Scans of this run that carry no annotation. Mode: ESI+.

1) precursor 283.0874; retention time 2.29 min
LARGE: [136.061]
SMALL: [109.105 / 111.114 / 117.998 / 130.997 / 133.179 / 134.937 / 145.095 / 148.994 / 162.916 / 165.098 / 193.945 / 202.091 / 203.065 / 203.196 / 205.081 / 224.105 / 230.949 / 250.928 / 253.016 / 255.132 / 255.880 / 260.028 / 262.928 / 268.165]

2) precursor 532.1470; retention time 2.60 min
LARGE: [112.051 / 207.074 / 211.029 / 216.136 / 240.904 / 263.089 / 325.952 / 361.823 / 419.215 / 493.745]
SMALL: [94.037 / 127.032 / 144.066 / 152.998 / 172.087 / 251.143 / 277.146 / 316.206 / 321.019 / 371.249 / 398.774 / 399.848 / 403.921 / 409.839 / 431.238 / 447.894 / 448.012 / 500.757]

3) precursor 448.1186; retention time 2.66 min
LARGE: [136.060 / 152.057 / 153.064 / 181.078 / 325.334 / 332.071 / 333.079 / 355.885 / 356.084 / 380.376 / 384.986 / 393.439 / 397.190 / 439.919]
SMALL: [109.103 / 132.099 / 134.044 / 137.058 / 159.105 / 200.048 / 214.154 / 215.104 / 232.081 / 266.158 / 274.100 / 275.086 / 277.899 / 291.902 / 302.098 / 326.066 / 349.378 / 360.903 / 388.120 / 401.991 / 408.912 / 410.088]

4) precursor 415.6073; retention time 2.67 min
LARGE: [112.050 / 136.063]
SMALL: [113.053 / 143.031 / 148.058 / 152.054 / 155.082 / 157.041 / 158.113 / 161.057 / 181.054 / 192.074 / 199.072 / 216.092 / 226.150 / 229.086 / 250.950 / 262.118 / 276.117 / 280.929 / 304.062 / 318.880 / 320.182 / 324.132 / 331.048 / 332.076 / 333.086 / 337.105 / 338.414 / 347.372 / 358.205 / 370.218 / 377.730 / 380.858 / 381.198 / 394.735]

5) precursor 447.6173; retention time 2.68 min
LARGE: [110.072 / 111.089 / 119.033 / 129.103 / 136.061 / 137.062 / 152.058 / 153.054 / 161.057 / 188.111 / 202.065 / 216.083 / 232.080 / 300.112 / 306.138 / 327.916 / 327.952 / 332.084 / 344.120 / 356.151 / 369.831 / 403.233 / 408.168 / 417.907 / 421.916 / 431.747 / 434.766]
SMALL: [115.046 / 153.101 / 215.063 / 271.139 / 288.941 / 290.893 / 330.679 / 354.201 / 405.218]

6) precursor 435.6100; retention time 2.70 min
LARGE: [112.050 / 119.031 / 136.062 / 152.057 / 192.077 / 332.074]
SMALL: [120.079 / 137.058 / 152.007 / 158.965 / 161.057 / 180.928 / 185.088 / 201.161 / 216.088 / 232.084 / 245.987 / 275.918 / 280.943 / 282.891 / 292.940 / 310.145 / 311.173 / 327.261 / 338.154 / 342.906 / 346.004 / 350.078 / 354.179 / 365.664 / 370.708 / 371.697 / 372.150 / 389.097 / 396.663 / 400.162]

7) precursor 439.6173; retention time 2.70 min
LARGE: [136.061 / 216.087]
SMALL: [104.108 / 114.054 / 116.032 / 116.073 / 119.036 / 129.102 / 137.062 / 138.066 / 156.110 / 161.061 / 161.087 / 165.090 / 178.891 / 184.071 / 187.067 / 217.091 / 217.118 / 244.165 / 247.065 / 255.151 / 283.118 / 298.054 / 330.053 / 332.073 / 333.072 / 354.047 / 361.005 / 369.188 / 379.011 / 386.010 / 410.008 / 414.699 / 419.206 / 428.869]

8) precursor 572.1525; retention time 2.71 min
LARGE: [136.058 / 152.057]
SMALL: [107.032 / 109.051 / 110.036 / 112.049 / 113.053 / 127.057 / 129.931 / 130.099 / 135.002 / 135.032 / 136.031 / 152.083 / 153.060 / 161.061 / 174.038 / 179.011 / 193.089 / 207.076 / 211.112 / 216.088 / 225.091 / 227.106 / 228.139 / 243.146 / 323.069 / 329.162 / 332.067 / 332.092 / 341.169 / 364.211 / 376.907 / 385.732 / 493.891 / 514.783]

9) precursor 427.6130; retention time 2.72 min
LARGE: [110.063 / 112.050 / 136.061 / 152.058 / 202.082 / 216.085]
SMALL: [111.852 / 141.100 / 161.065 / 169.054 / 184.084 / 199.181 / 211.095 / 227.089 / 228.129 / 240.131 / 245.133 / 263.053 / 269.856 / 280.169 / 305.918 / 310.905 / 314.146 / 327.196 / 328.003 / 341.893 / 343.961 / 379.930 / 392.657 / 397.035 / 399.187 / 407.758 / 412.146 / 416.240 / 426.091]

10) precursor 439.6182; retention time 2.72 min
LARGE: [129.102 / 136.061 / 152.059 / 184.071 / 216.089]
SMALL: [110.028 / 112.049 / 137.072 / 157.101 / 159.090 / 173.125 / 175.071 / 186.134 / 192.073 / 215.121 / 217.087 / 225.083 / 255.192 / 267.136 / 291.117 / 300.895 / 312.916 / 320.702 / 321.158 / 331.214 / 331.704 / 340.199 / 359.075 / 359.815 / 392.835 / 411.734 / 417.211 / 418.196 / 420.062 / 420.235 / 430.469]

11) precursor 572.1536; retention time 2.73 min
LARGE: [101.070 / 101.104 / 113.072 / 120.076 / 127.048 / 152.056 / 153.017 / 153.054 / 162.081 / 166.084 / 172.077 / 201.116 / 213.083 / 234.123 / 239.147 / 297.123 / 327.999 / 329.207 / 329.952 / 332.150 / 359.837 / 362.962 / 387.978 / 416.163 / 478.061 / 485.237 / 510.691 / 517.310]
SMALL: [158.992 / 161.059 / 241.080 / 243.133 / 300.905 / 505.966 / 514.164 / 534.239]

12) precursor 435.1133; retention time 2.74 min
LARGE: [136.061]
SMALL: [95.023 / 120.082 / 127.050 / 130.084 / 132.101 / 137.064 / 147.110 / 152.058 / 157.111 / 158.100 / 165.100 / 167.078 / 186.077 / 192.086 / 216.088 / 217.087 / 273.086 / 274.917 / 304.111 / 305.054 / 307.734 / 329.941 / 344.164 / 345.049 / 345.920 / 346.008 / 366.192 / 382.237 / 389.972 / 397.995 / 400.190 / 403.161 / 407.902 / 426.042 / 427.230]

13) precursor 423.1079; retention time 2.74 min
LARGE: [102.052 / 112.050 / 113.052 / 116.071 / 121.079 / 136.061 / 152.055 / 169.134 / 204.073 / 216.085 / 223.158 / 254.144 / 267.110 / 294.181 / 359.667 / 383.655 / 400.102 / 403.093]
SMALL: [96.031 / 101.112 / 141.015 / 141.069 / 143.083 / 153.998 / 161.062 / 227.150 / 296.136 / 306.082 / 326.724 / 337.152 / 342.699 / 345.161 / 369.065 / 379.953 / 397.947 / 421.217]

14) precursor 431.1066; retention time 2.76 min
LARGE: [112.051 / 135.023 / 136.063 / 141.102 / 152.055 / 192.076 / 210.055 / 327.997 / 337.663 / 360.895 / 416.188 / 423.147]
SMALL: [102.055 / 110.071 / 113.052 / 116.069 / 147.072 / 153.059 / 200.994 / 202.034 / 218.121 / 229.035 / 229.098 / 229.158 / 242.116 / 270.936 / 292.919 / 293.055 / 294.894 / 312.919 / 316.885 / 345.049 / 346.021 / 401.126 / 422.975 / 426.013]

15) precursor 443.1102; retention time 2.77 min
LARGE: [112.051 / 127.050 / 129.103 / 135.027 / 136.062 / 136.082 / 137.058 / 144.066 / 152.056 / 174.135 / 181.124 / 184.072 / 203.133 / 212.097 / 216.083 / 217.114 / 242.104 / 247.964 / 262.180 / 271.100 / 276.173 / 285.141 / 295.329 / 299.162 / 312.188 / 329.215 / 333.199 / 340.949 / 355.209 / 363.141 / 382.211 / 385.244 / 397.258 / 405.114 / 420.148 / 432.040]

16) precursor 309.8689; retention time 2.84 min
LARGE: [97.067 / 120.080 / 129.101 / 136.012 / 148.056 / 148.975 / 158.093 / 170.049 / 199.181 / 226.152 / 228.154 / 233.779 / 249.112 / 257.197 / 260.189 / 267.192]
SMALL: [109.068 / 115.091 / 130.090 / 145.023 / 151.086 / 153.138 / 167.118 / 167.990 / 195.119 / 197.050 / 212.134 / 222.160 / 227.148 / 237.138 / 240.170 / 250.157 / 263.160 / 266.100 / 274.202 / 297.155]

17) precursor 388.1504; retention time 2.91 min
LARGE: [181.105 / 213.118 / 235.121 / 271.099 / 304.893 / 388.146]
SMALL: [79.095 / 98.033 / 104.052 / 120.079 / 128.069 / 158.106 / 159.108 / 188.103 / 190.103 / 194.128 / 195.041 / 202.102 / 207.158 / 209.096 / 220.961 / 243.022 / 249.135 / 253.967 / 269.171 / 276.114 / 283.178 / 288.096 / 294.216 / 295.152 / 302.029 / 308.147 / 312.924 / 316.854 / 329.136 / 367.695]

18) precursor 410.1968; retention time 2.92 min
LARGE: [102.054 / 129.098 / 169.116 / 184.071 / 185.001 / 202.904 / 211.098 / 224.013 / 229.157 / 251.146 / 254.939 / 256.144 / 276.981 / 285.992 / 306.152 / 354.670]
SMALL: [133.053 / 157.104 / 157.998 / 173.123 / 182.087 / 185.102 / 197.973 / 223.096 / 225.044 / 227.124 / 230.136 / 238.148 / 254.078 / 278.102 / 294.848 / 296.192 / 302.143 / 335.856 / 351.846 / 394.194]

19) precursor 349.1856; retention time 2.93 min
LARGE: [349.185]
SMALL: [119.047 / 120.045 / 127.050 / 129.102 / 134.060 / 139.030 / 139.998 / 140.082 / 144.082 / 145.061 / 155.040 / 156.118 / 159.093 / 173.112 / 178.017 / 185.012 / 187.059 / 189.133 / 195.108 / 199.053 / 212.135 / 222.944 / 224.143 / 235.114 / 247.056 / 249.160 / 251.089 / 252.090 / 255.059 / 271.146 / 278.035 / 281.026 / 299.148 / 320.175 / 328.883]

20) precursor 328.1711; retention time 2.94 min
LARGE: [96.070 / 112.088 / 115.027 / 121.064 / 127.034 / 128.038 / 129.039 / 129.107 / 137.073 / 141.047 / 143.043 / 150.129 / 156.058 / 165.080 / 171.907 / 179.003 / 180.926 / 185.039 / 187.988 / 190.952 / 197.910 / 202.064 / 203.067 / 204.059 / 206.963 / 214.005 / 221.867 / 222.134 / 224.102 / 240.124 / 244.915 / 249.062 / 250.859 / 258.128 / 263.907 / 273.846]

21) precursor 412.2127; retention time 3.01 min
LARGE: [184.073 / 185.077]
SMALL: [94.064 / 101.949 / 104.107 / 110.075 / 117.064 / 125.002 / 127.030 / 129.100 / 143.119 / 161.087 / 175.113 / 179.904 / 185.031 / 186.085 / 196.029 / 202.065 / 209.105 / 218.042 / 218.136 / 222.900 / 226.117 / 229.141 / 230.145 / 257.116 / 264.123 / 271.182 / 284.097 / 292.041 / 293.908 / 315.940 / 345.269 / 350.894 / 359.249 / 381.206]

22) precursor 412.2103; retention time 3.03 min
LARGE: [117.062 / 124.998 / 159.095 / 168.081 / 170.057 / 174.004 / 183.149 / 184.072 / 185.053 / 185.074 / 193.131 / 197.056 / 221.088 / 229.142 / 233.038 / 240.090 / 245.058 / 282.138 / 285.199 / 293.148 / 309.049 / 313.163 / 321.887 / 326.128 / 326.182 / 332.165 / 339.939 / 340.126 / 359.249 / 376.123 / 384.069]
SMALL: [107.965 / 148.058 / 192.114 / 258.104 / 315.920]

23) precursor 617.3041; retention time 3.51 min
LARGE: [147.069 / 159.091 / 160.092 / 203.122 / 283.078 / 284.140 / 288.136 / 316.142 / 393.435 / 406.142 / 415.729 / 461.883 / 462.290 / 477.718 / 485.487 / 486.729 / 487.227 / 487.744 / 489.173 / 507.189 / 507.775 / 508.291 / 526.603 / 529.164 / 530.273 / 543.264 / 543.780 / 563.791 / 593.203 / 599.774 / 601.252 / 608.290 / 608.796 / 614.332 / 615.273 / 617.299]

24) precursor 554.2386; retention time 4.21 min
LARGE: [137.059 / 249.182 / 277.177 / 278.184 / 279.178 / 351.215 / 369.228]
SMALL: [104.106 / 123.124 / 125.062 / 137.135 / 138.912 / 149.094 / 161.138 / 163.142 / 165.088 / 175.148 / 179.107 / 186.012 / 231.172 / 272.968 / 305.105 / 322.137 / 322.894 / 353.230 / 364.213 / 365.215 / 370.227 / 376.189 / 379.395 / 394.917 / 395.835 / 396.703 / 408.896 / 413.440 / 452.992]

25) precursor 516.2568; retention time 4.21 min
LARGE: [128.035 / 147.084 / 203.099 / 290.174 / 316.142 / 347.124 / 373.148 / 377.359 / 390.354 / 513.263 / 516.250]
SMALL: [109.031 / 127.030 / 127.077 / 129.043 / 129.095 / 157.014 / 229.150 / 257.085 / 286.908 / 298.161 / 310.156 / 321.141 / 338.070 / 341.158 / 369.193 / 378.938 / 379.186 / 403.206 / 411.775 / 429.253 / 433.407 / 455.232 / 468.003 / 471.225 / 473.266]

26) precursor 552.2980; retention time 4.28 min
LARGE: [184.073 / 277.179 / 351.216]
SMALL: [115.966 / 117.959 / 137.049 / 144.068 / 186.126 / 202.054 / 229.083 / 258.113 / 262.931 / 278.173 / 295.192 / 297.099 / 300.916 / 315.049 / 315.944 / 320.192 / 323.219 / 341.400 / 351.181 / 352.218 / 354.984 / 364.203 / 369.230 / 397.241 / 409.999 / 415.830 / 425.159 / 435.372 / 485.987 / 522.333 / 529.279 / 534.272 / 550.316]

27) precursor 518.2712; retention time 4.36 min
LARGE: [123.082 / 127.037 / 141.046 / 149.099 / 153.089 / 158.068 / 159.091 / 173.086 / 207.138 / 279.138 / 280.146 / 294.072 / 307.375 / 324.968 / 325.395 / 355.881 / 396.897 / 402.419 / 435.240 / 438.793 / 518.268]
SMALL: [151.114 / 178.128 / 202.069 / 311.001 / 336.930 / 344.859 / 350.160 / 371.337 / 391.440 / 406.317 / 418.205 / 420.936 / 443.273 / 460.149 / 473.243]

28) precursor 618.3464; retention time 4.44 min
LARGE: [184.073 / 582.322]
SMALL: [95.084 / 104.109 / 171.060 / 189.130 / 199.115 / 200.141 / 202.057 / 212.091 / 236.018 / 254.145 / 258.110 / 261.144 / 289.188 / 323.030 / 347.158 / 350.060 / 350.883 / 359.174 / 411.182 / 422.196 / 422.403 / 451.829 / 461.072 / 462.232 / 477.093 / 517.796 / 531.356 / 539.525 / 557.225 / 570.166 / 586.211 / 599.347 / 601.346 / 602.347]

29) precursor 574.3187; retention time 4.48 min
LARGE: [184.073]
SMALL: [104.108 / 129.102 / 135.078 / 181.084 / 185.072 / 201.127 / 202.060 / 215.095 / 233.113 / 269.128 / 275.208 / 298.133 / 301.144 / 305.849 / 306.152 / 307.159 / 335.113 / 348.977 / 350.876 / 355.904 / 363.168 / 363.414 / 373.149 / 416.269 / 436.727 / 443.650 / 460.499 / 472.924 / 497.058 / 507.271 / 535.336 / 540.306 / 553.266 / 570.888 / 574.312]

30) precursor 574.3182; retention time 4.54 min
LARGE: [143.007 / 184.073 / 387.247 / 554.353 / 556.384]
SMALL: [104.106 / 139.011 / 146.101 / 155.080 / 160.991 / 184.098 / 185.080 / 202.067 / 239.030 / 246.019 / 253.146 / 265.172 / 269.144 / 277.077 / 316.925 / 331.164 / 349.197 / 355.138 / 371.057 / 383.208 / 384.912 / 387.881 / 390.846 / 419.015 / 420.234 / 431.884 / 439.206 / 466.072 / 517.429 / 520.371 / 571.307]

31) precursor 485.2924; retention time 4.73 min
LARGE: [135.004 / 155.055 / 181.124 / 189.166 / 203.057 / 250.194 / 250.963 / 255.050 / 258.113 / 276.074 / 312.157 / 323.195 / 324.158 / 337.243 / 338.191 / 345.421 / 347.091 / 359.159 / 359.351 / 360.915 / 390.956 / 395.210 / 401.111 / 401.195 / 405.936 / 407.100 / 411.089 / 412.293 / 413.283 / 417.196 / 419.194 / 420.875 / 448.270 / 480.245 / 482.262 / 483.289]

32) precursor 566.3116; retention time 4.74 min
LARGE: [137.058 / 184.072 / 249.181 / 277.180 / 278.183 / 351.213 / 384.249 / 431.187]
SMALL: [104.106 / 143.107 / 156.103 / 157.089 / 182.063 / 194.111 / 203.173 / 221.191 / 231.055 / 237.084 / 277.014 / 289.101 / 293.073 / 298.175 / 301.152 / 364.205 / 364.243 / 386.930 / 392.919 / 400.470 / 414.380 / 429.171 / 432.180 / 436.350 / 454.307 / 454.825 / 484.998 / 512.259]

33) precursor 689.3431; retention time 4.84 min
LARGE: [137.098 / 169.085 / 211.137 / 229.159 / 347.222]
SMALL: [95.080 / 109.101 / 110.105 / 119.084 / 127.037 / 129.104 / 135.078 / 138.100 / 149.094 / 151.035 / 167.029 / 176.116 / 184.147 / 212.129 / 212.149 / 216.110 / 237.151 / 281.170 / 291.194 / 345.203 / 350.023 / 404.210 / 405.070 / 474.319 / 489.082 / 490.804 / 491.947 / 501.844 / 552.836 / 553.501 / 556.243]

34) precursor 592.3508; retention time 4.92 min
LARGE: [97.067 / 104.111 / 132.102 / 303.196 / 335.914 / 356.091 / 369.819 / 377.233 / 378.242 / 381.161 / 390.230 / 474.392 / 592.344]
SMALL: [138.097 / 151.066 / 161.133 / 185.128 / 193.117 / 205.123 / 266.054 / 269.131 / 289.178 / 353.216 / 359.192 / 377.324 / 391.239 / 408.835 / 410.261 / 412.214 / 414.205 / 417.000 / 447.068 / 458.123 / 462.136 / 552.297 / 558.309]

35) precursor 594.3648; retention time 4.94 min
LARGE: [104.105 / 107.051 / 123.124 / 137.056 / 175.113 / 184.074 / 197.100 / 223.090 / 235.084 / 235.135 / 249.144 / 257.116 / 267.172 / 303.191 / 305.142 / 318.180 / 353.183 / 377.239 / 386.284 / 410.254 / 411.222 / 415.170 / 433.979 / 494.125 / 520.711 / 576.357 / 592.348 / 594.365]
SMALL: [120.082 / 150.124 / 157.094 / 178.995 / 385.893 / 389.125 / 409.303 / 413.230]

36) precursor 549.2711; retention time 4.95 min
LARGE: [549.267]
SMALL: [122.062 / 153.059 / 156.041 / 185.039 / 191.065 / 202.066 / 203.060 / 230.103 / 251.086 / 259.080 / 266.126 / 267.091 / 282.851 / 289.151 / 293.060 / 301.812 / 303.189 / 304.195 / 319.190 / 339.030 / 341.118 / 346.988 / 347.151 / 357.128 / 358.112 / 377.220 / 389.871 / 392.343 / 400.175 / 409.279 / 414.157 / 436.263 / 439.152 / 460.820 / 547.263]

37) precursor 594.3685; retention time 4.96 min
LARGE: [95.097 / 104.106 / 121.064 / 131.036 / 131.085 / 234.133 / 331.132 / 361.203 / 387.032 / 409.924 / 431.227 / 567.177 / 574.336 / 592.352 / 594.363]
SMALL: [127.053 / 132.097 / 147.072 / 184.078 / 225.059 / 235.126 / 251.118 / 291.056 / 306.121 / 337.105 / 341.151 / 348.855 / 405.211 / 414.404 / 423.840 / 432.774 / 476.033 / 509.210 / 545.305 / 560.344 / 576.346]

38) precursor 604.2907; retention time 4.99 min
LARGE: [184.073 / 215.138 / 309.218]
SMALL: [95.082 / 105.069 / 106.114 / 129.066 / 142.073 / 145.066 / 147.079 / 149.101 / 151.111 / 155.110 / 173.023 / 179.110 / 179.139 / 185.099 / 209.125 / 213.124 / 229.141 / 234.157 / 239.142 / 297.138 / 299.224 / 301.120 / 347.254 / 349.208 / 373.276 / 375.228 / 381.814 / 383.251 / 401.277 / 402.264 / 402.294 / 419.257 / 504.603]

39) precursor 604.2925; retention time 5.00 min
LARGE: [95.087 / 109.098 / 119.081 / 129.065 / 135.116 / 137.095 / 147.117 / 151.110 / 155.107 / 156.108 / 177.126 / 184.073 / 187.143 / 189.128 / 190.134 / 213.125 / 215.146 / 217.120 / 233.157 / 281.230 / 285.216 / 327.230 / 345.241 / 401.270 / 419.278 / 420.283]
SMALL: [138.101 / 161.141 / 185.070 / 185.130 / 226.156 / 253.188 / 259.154 / 261.147 / 346.110 / 346.248]

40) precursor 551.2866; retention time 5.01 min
LARGE: [549.267 / 551.283]
SMALL: [104.106 / 130.997 / 133.885 / 133.971 / 201.032 / 203.049 / 220.175 / 279.158 / 283.109 / 302.168 / 303.192 / 306.908 / 309.173 / 313.135 / 331.102 / 333.207 / 337.014 / 356.036 / 359.952 / 389.235 / 390.237 / 413.178 / 415.816 / 419.138 / 432.062 / 440.160 / 441.168 / 450.109 / 471.200 / 493.197 / 510.248 / 534.347 / 540.016 / 548.270]

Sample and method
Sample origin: Acropora yongei
Acquired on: maXis
Sample: extract: 70% methanol; material: coral tissue extract; method: C18 UPLC, positive ESI, maXis Q-TOF
Project: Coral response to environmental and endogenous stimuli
